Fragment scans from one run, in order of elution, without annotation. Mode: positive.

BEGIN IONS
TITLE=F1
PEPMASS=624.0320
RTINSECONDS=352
622.029 100
558.016 5
540.004 12
477.988 5
END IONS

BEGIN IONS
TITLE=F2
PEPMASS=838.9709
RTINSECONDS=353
536.233 26
360.148 30
333.157 26
331.151 31
327.177 27
296.168 26
286.136 25
235.110 27
223.104 26
217.101 26
199.072 26
186.088 29
174.134 26
173.124 28
173.090 25
169.096 28
159.091 70
155.080 35
136.075 99
129.102 100
120.081 63
110.072 48
END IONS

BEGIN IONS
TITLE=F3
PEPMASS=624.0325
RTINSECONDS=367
622.029 100
558.014 5
540.005 12
477.989 5
END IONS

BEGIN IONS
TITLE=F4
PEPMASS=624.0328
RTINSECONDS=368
622.029 100
558.015 5
540.006 14
477.987 5
475.992 4
END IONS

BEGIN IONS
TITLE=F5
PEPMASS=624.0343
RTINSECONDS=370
622.029 100
558.016 5
540.006 13
477.989 5
455.986 4
393.970 4
END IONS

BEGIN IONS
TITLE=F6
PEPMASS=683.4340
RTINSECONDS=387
683.432 100
663.281 10
639.383 11
622.026 10
590.320 13
503.839 10
442.217 9
387.206 12
354.133 10
306.988 13
244.073 10
226.905 11
217.061 10
203.081 11
200.067 11
184.065 10
177.115 10
167.033 11
158.998 12
134.017 11
131.074 9
121.066 9
END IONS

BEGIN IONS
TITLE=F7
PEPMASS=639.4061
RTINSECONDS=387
639.407 100
611.781 10
582.330 10
579.182 9
488.339 9
455.834 9
449.651 12
446.882 12
446.268 14
444.800 9
435.131 10
418.126 11
337.170 10
335.123 16
317.834 11
303.997 10
269.941 10
199.023 10
136.061 10
125.070 11
124.997 9
82.043 10
END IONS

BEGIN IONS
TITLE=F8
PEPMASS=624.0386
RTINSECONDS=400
622.034 100
558.019 6
540.010 12
477.991 7
393.971 5
END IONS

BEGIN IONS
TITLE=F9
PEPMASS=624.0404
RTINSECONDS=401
622.036 100
558.021 6
540.012 14
477.994 5
475.999 5
END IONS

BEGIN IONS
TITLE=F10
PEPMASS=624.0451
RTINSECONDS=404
622.041 100
558.026 4
540.015 13
END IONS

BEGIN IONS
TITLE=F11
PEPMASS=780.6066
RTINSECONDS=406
723.505 10
599.517 12
577.534 15
424.357 12
420.340 12
393.295 14
392.303 16
390.354 9
390.319 29
389.310 34
386.776 9
361.283 36
337.286 9
294.322 9
204.181 12
204.096 9
194.205 9
184.077 100
162.163 9
148.123 8
146.985 28
107.095 11
END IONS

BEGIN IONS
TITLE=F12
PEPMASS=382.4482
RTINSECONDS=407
382.449 100
244.095 5
243.145 6
242.287 6
237.227 5
219.225 5
214.256 28
205.128 5
199.196 7
197.072 7
196.975 6
186.217 6
176.070 6
165.172 6
153.164 7
149.063 6
137.136 6
133.106 7
123.118 6
118.983 7
111.122 7
100.972 6
END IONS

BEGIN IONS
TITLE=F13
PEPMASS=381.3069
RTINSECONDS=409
381.306 100
379.301 46
356.293 45
339.238 54
338.371 53
337.162 42
321.323 50
261.099 49
221.198 46
214.253 66
199.008 53
189.170 50
177.988 45
175.114 46
167.117 49
165.011 49
149.071 52
146.026 63
145.048 53
119.050 43
116.958 46
109.098 49
END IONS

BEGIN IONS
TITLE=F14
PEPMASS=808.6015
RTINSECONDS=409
808.601 31
750.526 5
749.523 20
627.536 9
626.531 8
625.533 22
605.565 5
604.551 7
603.546 12
263.237 5
208.001 5
184.078 100
146.985 39
END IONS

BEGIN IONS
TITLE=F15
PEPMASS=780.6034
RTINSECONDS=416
693.651 12
614.664 13
575.514 18
521.542 13
405.336 13
392.297 16
391.321 12
389.313 48
362.282 12
361.286 16
313.937 11
264.266 12
227.180 12
187.151 22
184.871 14
184.075 100
164.016 16
155.014 12
146.985 25
138.140 13
121.108 11
109.103 11
END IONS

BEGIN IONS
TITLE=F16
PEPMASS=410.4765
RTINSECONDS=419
410.480 100
408.322 7
408.137 6
379.793 7
352.772 8
343.223 6
320.308 7
299.108 8
261.132 6
255.058 9
244.270 7
243.291 6
242.287 10
211.016 7
204.100 7
190.014 6
189.171 6
172.119 7
143.107 6
140.069 6
118.971 8
99.120 8
END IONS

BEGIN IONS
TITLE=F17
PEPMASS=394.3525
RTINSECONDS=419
394.352 100
371.227 2
357.683 2
347.219 3
323.259 4
322.257 5
272.270 2
264.264 2
253.119 2
226.945 2
201.014 2
187.035 2
168.981 2
135.104 2
134.098 20
130.127 2
120.082 2
116.975 2
115.964 4
106.068 2
94.070 2
93.057 2
END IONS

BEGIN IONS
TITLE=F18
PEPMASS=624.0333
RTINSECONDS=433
622.029 100
558.014 5
540.005 15
477.987 6
475.990 4
END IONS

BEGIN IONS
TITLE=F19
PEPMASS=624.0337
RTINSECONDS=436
622.028 100
558.016 4
540.005 11
477.989 6
475.992 4
413.975 4
END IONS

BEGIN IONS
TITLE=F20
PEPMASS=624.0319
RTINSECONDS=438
622.029 100
558.016 5
540.005 13
477.987 7
475.990 4
END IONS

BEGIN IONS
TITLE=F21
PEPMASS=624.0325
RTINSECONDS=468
622.029 100
558.016 5
540.005 12
477.988 6
END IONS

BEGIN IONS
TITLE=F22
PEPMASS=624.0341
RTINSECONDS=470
622.029 100
558.014 4
540.006 12
477.989 6
393.969 5
END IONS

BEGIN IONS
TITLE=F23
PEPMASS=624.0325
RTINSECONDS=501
622.029 100
540.005 12
477.988 6
END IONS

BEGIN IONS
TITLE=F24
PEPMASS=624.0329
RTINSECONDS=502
622.029 100
540.004 12
477.988 4
END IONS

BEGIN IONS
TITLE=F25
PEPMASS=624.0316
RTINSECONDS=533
622.029 100
558.014 4
540.004 11
477.989 5
END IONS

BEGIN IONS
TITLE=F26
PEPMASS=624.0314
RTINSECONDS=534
622.029 100
540.005 12
477.988 5
END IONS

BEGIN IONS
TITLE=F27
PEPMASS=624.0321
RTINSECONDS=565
622.029 100
558.015 4
540.005 14
477.988 5
475.994 4
END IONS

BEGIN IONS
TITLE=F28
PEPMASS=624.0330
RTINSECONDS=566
622.029 100
540.005 12
477.988 6
END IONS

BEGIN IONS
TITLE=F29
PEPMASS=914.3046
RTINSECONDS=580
543.299 17
497.273 16
463.212 18
286.138 19
262.118 19
249.126 18
244.092 31
235.112 26
226.086 21
217.135 21
216.102 19
215.106 20
214.150 24
187.106 23
185.129 20
183.149 22
159.090 48
136.075 38
130.066 31
129.101 100
120.080 30
110.071 28
END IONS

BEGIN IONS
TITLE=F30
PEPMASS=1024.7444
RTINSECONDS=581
823.516 43
695.404 18
529.302 18
344.174 20
332.124 18
327.164 24
325.185 27
272.119 18
243.139 36
242.151 18
240.094 19
228.138 18
215.049 18
207.108 25
201.123 23
181.095 24
159.116 18
136.073 20
130.067 29
129.101 100
120.080 60
104.056 18
END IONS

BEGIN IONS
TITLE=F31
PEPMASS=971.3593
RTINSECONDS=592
815.383 31
355.163 26
302.111 25
298.134 26
284.162 28
273.168 26
257.090 36
228.135 28
213.158 43
197.128 38
189.088 24
186.121 33
185.090 33
171.111 28
171.077 24
159.088 34
141.098 32
138.054 39
136.076 92
130.064 27
129.101 100
120.082 46
END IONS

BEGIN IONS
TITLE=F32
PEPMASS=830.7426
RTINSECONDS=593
824.016 25
658.373 20
361.155 20
273.158 22
233.058 25
226.120 21
216.064 21
213.089 25
197.128 24
186.088 31
185.125 19
173.127 25
173.089 22
169.136 22
159.091 61
136.076 37
130.065 28
129.102 100
121.088 20
120.080 64
119.053 20
110.072 25
END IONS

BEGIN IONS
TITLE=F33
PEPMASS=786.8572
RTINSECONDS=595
745.395 15
536.242 15
479.263 17
419.293 15
317.144 18
311.133 14
284.161 16
249.125 22
234.167 14
231.098 18
216.095 16
205.094 15
201.127 15
187.139 24
186.121 26
184.073 22
173.127 14
159.089 30
158.062 18
136.076 32
129.101 100
120.080 54
END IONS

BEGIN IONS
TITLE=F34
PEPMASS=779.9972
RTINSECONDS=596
616.318 21
368.228 24
355.159 21
353.214 20
312.133 22
258.146 20
249.146 21
234.097 20
233.091 20
230.155 21
226.119 26
215.134 31
186.123 22
186.088 22
173.126 26
171.112 20
160.092 23
159.090 100
136.074 23
130.064 37
129.102 79
120.079 83
END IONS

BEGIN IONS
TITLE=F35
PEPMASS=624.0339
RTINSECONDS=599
622.029 100
558.016 4
540.005 13
477.988 5
END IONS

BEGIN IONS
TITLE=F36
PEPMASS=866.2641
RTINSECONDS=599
765.404 22
485.247 21
454.274 22
386.174 27
275.209 42
262.121 24
258.168 21
250.127 21
234.122 23
230.148 24
227.067 45
217.077 21
188.114 24
160.095 29
159.091 64
136.075 38
132.083 38
130.064 48
129.102 96
121.080 24
120.080 100
104.053 29
END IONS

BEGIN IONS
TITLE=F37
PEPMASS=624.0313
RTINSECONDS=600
622.029 100
558.014 5
540.005 13
477.989 5
475.993 4
END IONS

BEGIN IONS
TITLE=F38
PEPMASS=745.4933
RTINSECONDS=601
718.407 25
716.941 19
716.423 25
622.036 21
423.197 19
394.734 19
289.192 18
269.096 18
244.135 24
241.131 19
240.167 19
236.136 21
222.160 18
212.140 25
200.142 22
173.126 39
159.093 57
136.074 48
130.064 30
129.101 100
120.082 29
102.056 30
END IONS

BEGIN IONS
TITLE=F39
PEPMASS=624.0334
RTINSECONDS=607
622.029 100
558.016 5
540.005 12
477.988 5
END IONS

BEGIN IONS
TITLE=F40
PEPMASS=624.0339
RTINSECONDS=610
622.028 100
558.015 5
540.005 15
477.990 5
475.992 5
END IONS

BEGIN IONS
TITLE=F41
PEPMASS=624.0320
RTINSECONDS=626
622.029 100
558.016 5
540.005 18
477.988 7
475.994 4
393.970 6
END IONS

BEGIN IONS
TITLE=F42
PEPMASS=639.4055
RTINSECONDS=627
639.408 100
620.367 13
535.718 14
511.017 11
471.077 11
461.172 10
448.813 11
393.056 12
340.769 10
324.929 10
289.186 13
283.133 9
277.856 10
273.227 10
271.947 12
261.080 11
199.020 10
184.891 9
177.107 12
176.064 12
156.072 11
125.093 9
END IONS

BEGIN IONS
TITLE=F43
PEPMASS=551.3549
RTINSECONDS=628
551.355 100
549.325 7
462.664 7
433.735 8
409.702 8
406.698 7
368.686 7
358.147 7
338.919 7
337.139 7
335.121 7
333.996 6
331.911 7
312.176 7
259.867 10
248.851 7
186.083 7
184.889 10
184.068 7
171.062 13
156.979 6
134.022 7
END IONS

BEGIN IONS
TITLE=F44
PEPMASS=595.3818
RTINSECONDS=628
595.382 100
570.956 11
548.929 11
514.966 10
439.817 12
425.175 11
351.158 10
341.199 10
323.255 10
319.218 10
314.766 11
303.225 13
251.199 10
240.155 12
236.063 10
228.150 10
223.056 13
205.089 10
184.886 10
149.094 10
141.071 12
127.991 12
END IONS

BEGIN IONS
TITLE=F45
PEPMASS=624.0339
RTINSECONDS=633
622.029 100
558.016 6
540.005 14
477.988 5
END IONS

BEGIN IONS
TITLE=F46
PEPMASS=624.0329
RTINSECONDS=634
622.029 100
558.016 4
540.006 12
477.989 4
END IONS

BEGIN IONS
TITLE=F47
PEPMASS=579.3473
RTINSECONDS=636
579.346 100
576.420 7
516.275 7
500.267 8
485.063 7
443.150 7
427.215 7
418.248 7
390.841 9
340.017 7
335.149 7
315.175 7
301.135 13
271.138 7
269.171 7
222.030 7
189.006 8
186.998 9
184.889 7
169.009 7
162.904 8
126.028 7
END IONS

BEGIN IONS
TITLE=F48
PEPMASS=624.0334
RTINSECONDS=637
622.029 100
558.015 5
540.007 11
477.988 7
475.992 4
393.970 4
END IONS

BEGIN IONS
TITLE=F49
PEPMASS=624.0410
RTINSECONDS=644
622.036 100
558.021 4
540.011 14
477.996 6
END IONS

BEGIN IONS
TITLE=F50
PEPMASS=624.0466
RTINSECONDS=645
622.041 100
558.027 6
540.015 13
477.998 7
393.977 4
END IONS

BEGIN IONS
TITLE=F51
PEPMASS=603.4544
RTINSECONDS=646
603.454 100
595.046 9
545.332 9
519.392 10
469.332 9
350.815 9
348.848 10
345.253 12
332.265 9
327.229 12
326.820 9
324.023 9
319.224 11
317.246 9
305.238 10
293.981 10
262.024 9
223.922 9
201.934 9
184.890 9
183.064 14
75.993 11
END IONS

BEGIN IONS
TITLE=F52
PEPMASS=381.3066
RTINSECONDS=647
379.262 23
338.351 21
333.294 33
321.331 23
320.122 26
286.859 23
269.162 28
250.913 28
234.198 21
215.262 21
214.256 100
198.997 25
189.003 23
187.228 30
184.894 40
179.038 20
177.167 22
171.002 27
163.147 24
151.885 26
145.024 28
65.088 26
END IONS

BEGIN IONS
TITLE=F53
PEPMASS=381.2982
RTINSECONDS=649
381.294 92
280.108 68
271.136 64
247.240 35
217.018 46
214.250 100
203.000 37
201.056 42
197.091 49
197.060 44
195.067 35
177.206 41
173.094 44
159.079 37
150.030 35
148.019 50
135.111 38
129.093 35
115.964 52
108.092 37
101.070 46
91.053 34
END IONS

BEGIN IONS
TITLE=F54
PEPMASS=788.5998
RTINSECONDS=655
788.602 5
786.585 4
605.539 15
603.525 6
185.074 10
184.070 100
END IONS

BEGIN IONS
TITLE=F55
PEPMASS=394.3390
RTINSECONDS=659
394.340 100
392.740 3
350.223 3
349.242 4
323.255 4
322.239 3
311.168 5
310.919 3
259.130 3
221.078 3
206.127 3
189.020 4
189.001 5
184.978 4
177.007 3
173.015 3
158.993 3
135.106 3
134.093 19
106.061 3
104.992 3
96.091 3
END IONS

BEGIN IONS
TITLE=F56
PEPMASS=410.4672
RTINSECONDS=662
410.468 100
408.364 13
395.476 10
374.460 12
350.262 10
333.213 11
323.355 10
311.022 10
264.297 17
242.278 10
214.250 11
187.219 15
186.217 11
184.070 28
177.158 10
172.110 13
170.990 18
162.906 20
161.104 11
158.994 14
153.087 11
107.062 14
END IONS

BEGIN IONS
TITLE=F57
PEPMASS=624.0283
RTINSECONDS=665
622.026 100
558.013 6
540.003 16
477.985 7
415.969 5
393.970 6
END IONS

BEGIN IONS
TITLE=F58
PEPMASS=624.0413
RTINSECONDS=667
622.039 100
558.026 5
540.014 15
477.995 6
476.001 4
393.976 4
END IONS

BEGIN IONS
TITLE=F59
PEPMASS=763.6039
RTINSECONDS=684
749.675 9
578.539 9
574.591 9
520.788 9
485.756 11
461.267 10
437.203 10
434.759 9
400.715 9
342.210 10
316.132 10
282.208 9
261.090 10
238.083 10
236.861 10
229.124 11
215.089 10
212.100 9
207.110 9
185.076 19
184.073 100
121.082 10
END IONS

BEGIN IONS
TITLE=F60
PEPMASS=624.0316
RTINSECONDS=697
622.029 100
558.015 5
540.005 16
477.989 6
393.971 5
END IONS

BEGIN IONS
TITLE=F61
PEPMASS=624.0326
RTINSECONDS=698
622.028 100
558.016 5
540.005 13
477.988 6
END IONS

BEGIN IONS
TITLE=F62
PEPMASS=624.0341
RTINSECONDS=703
622.029 100
558.017 4
540.005 12
477.988 5
END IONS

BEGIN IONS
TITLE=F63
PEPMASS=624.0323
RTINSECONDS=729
622.029 100
558.014 5
540.005 13
477.988 5
475.993 4
END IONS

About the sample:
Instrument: maXis
Study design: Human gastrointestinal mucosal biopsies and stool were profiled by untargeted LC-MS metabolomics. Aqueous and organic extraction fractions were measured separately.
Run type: blank
Method: aqueous extract, maXis
Data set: Human dataset
